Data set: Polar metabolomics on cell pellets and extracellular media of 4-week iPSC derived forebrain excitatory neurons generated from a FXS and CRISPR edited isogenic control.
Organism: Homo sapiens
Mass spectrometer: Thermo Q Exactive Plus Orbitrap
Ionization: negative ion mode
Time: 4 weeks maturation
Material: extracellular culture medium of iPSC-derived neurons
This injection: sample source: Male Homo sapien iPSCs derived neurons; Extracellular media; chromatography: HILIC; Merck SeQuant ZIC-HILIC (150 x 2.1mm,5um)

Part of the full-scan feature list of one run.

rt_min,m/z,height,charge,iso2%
7.45,134.894,2.6e5,-,-
7.45,117.019,2.3e5,-,-
7.45,474.114,1.4e5,-,-
7.45,192.066,1.3e5,-,-
7.45,84.019,1.2e5,-,-
7.45,106.048,1.1e5,-,-
7.45,137.054,8.4e4,-,-
7.45,149.071,8.0e4,-,-
7.45,115.014,7.5e4,-,-
7.45,151.070,7.3e4,-,-
7.45,223.083,6.4e4,-,-
7.45,148.070,6.0e4,-,-
7.45,176.065,5.9e4,-,-
7.45,246.806,5.7e4,-,-
7.45,254.080,5.5e4,-,-
7.47,169.833,1.7e5,-,-
7.47,191.019,1.7e5,-,-
7.47,134.864,1.3e5,-,-
7.47,171.831,9.3e4,-,-
7.47,141.030,8.7e4,-,-
7.47,295.026,7.8e4,-,-
7.47,226.084,7.2e4,-,-
7.47,160.070,6.4e4,-,-
7.47,158.126,5.5e4,-,-
7.49,370.141,2.2e5,-,-
7.49,119.034,1.1e5,-,-
7.49,170.832,7.9e4,-,-
7.49,201.802,7.7e4,-,-
7.49,170.081,5.5e4,-,-
7.49,379.115,5.2e4,-,-
7.50,239.018,6.1e4,-,-
7.52,239.030,2.3e5,-,-
7.52,164.835,1.3e5,-,-
7.52,296.989,6.0e4,-,-
7.54,261.013,1.1e5,-,-
7.54,241.027,7.1e4,-,-
7.54,158.060,6.2e4,-,-
7.54,227.107,5.6e4,-,-
7.54,243.034,5.2e4,-,-
7.55,255.822,1.8e5,-,-
7.55,257.819,1.7e5,-,-
7.55,259.816,6.6e4,-,-
7.57,203.053,3.9e5,-,-
7.57,243.046,1.7e5,-,-
7.57,74.992,1.0e5,-,-
7.57,185.118,7.7e4,-,-
7.57,84.044,7.1e4,-,-
7.57,151.039,6.8e4,-,-
7.57,127.075,5.9e4,-,-
7.59,117.020,2.3e5,-,-
7.59,162.959,1.5e5,-,-
7.59,76.003,1.5e5,-,-
7.59,141.030,1.3e5,-,-
7.59,90.970,1.2e5,-,-
7.59,115.014,1.0e5,-,-
7.59,152.082,9.7e4,-,-
7.59,228.932,8.5e4,-,-
7.59,178.073,8.4e4,-,-
7.59,155.045,8.2e4,-,-
7.59,123.066,8.0e4,-,-
7.59,134.054,7.0e4,-,-
7.59,99.055,6.5e4,-,-
7.59,107.060,6.4e4,-,-
7.59,182.056,6.3e4,-,-
7.59,124.059,6.0e4,-,-
7.59,72.992,5.6e4,-,-
7.59,235.083,5.2e4,-,-
7.61,122.966,9.4e4,-,-
7.61,116.927,9.4e4,-,-
7.61,131.060,7.3e4,-,-
7.61,188.082,6.7e4,-,-
7.62,345.080,5.2e4,-,-
7.64,80.010,6.3e4,-,-
7.66,176.009,2.6e5,-,-
7.66,215.032,2.2e5,-,-
7.66,172.035,1.4e5,-,-
7.66,245.997,1.4e5,-,-
7.66,180.025,1.3e5,-,-
7.66,307.095,9.7e4,1,-
7.66,217.030,7.8e4,-,-
7.66,194.905,6.9e4,-,-
7.66,136.039,6.8e4,-,-
7.66,164.115,6.3e4,-,-
7.66,214.109,6.2e4,-,-
7.66,174.008,5.8e4,-,-
7.67,303.055,1.2e5,-,-
7.69,117.020,2.2e5,-,-
7.69,118.045,1.6e5,-,-
7.69,178.006,1.1e5,-,-
7.69,146.046,9.5e4,-,-
7.69,281.061,8.7e4,-,-
7.69,215.057,7.5e4,-,-
7.69,136.014,7.3e4,-,-
7.69,151.070,7.1e4,-,-
7.69,170.081,7.0e4,-,-
7.69,106.036,6.7e4,-,-
7.69,199.098,6.6e4,-,-
7.69,163.050,6.2e4,-,-
7.69,193.035,5.5e4,-,-
7.69,245.079,5.5e4,-,-
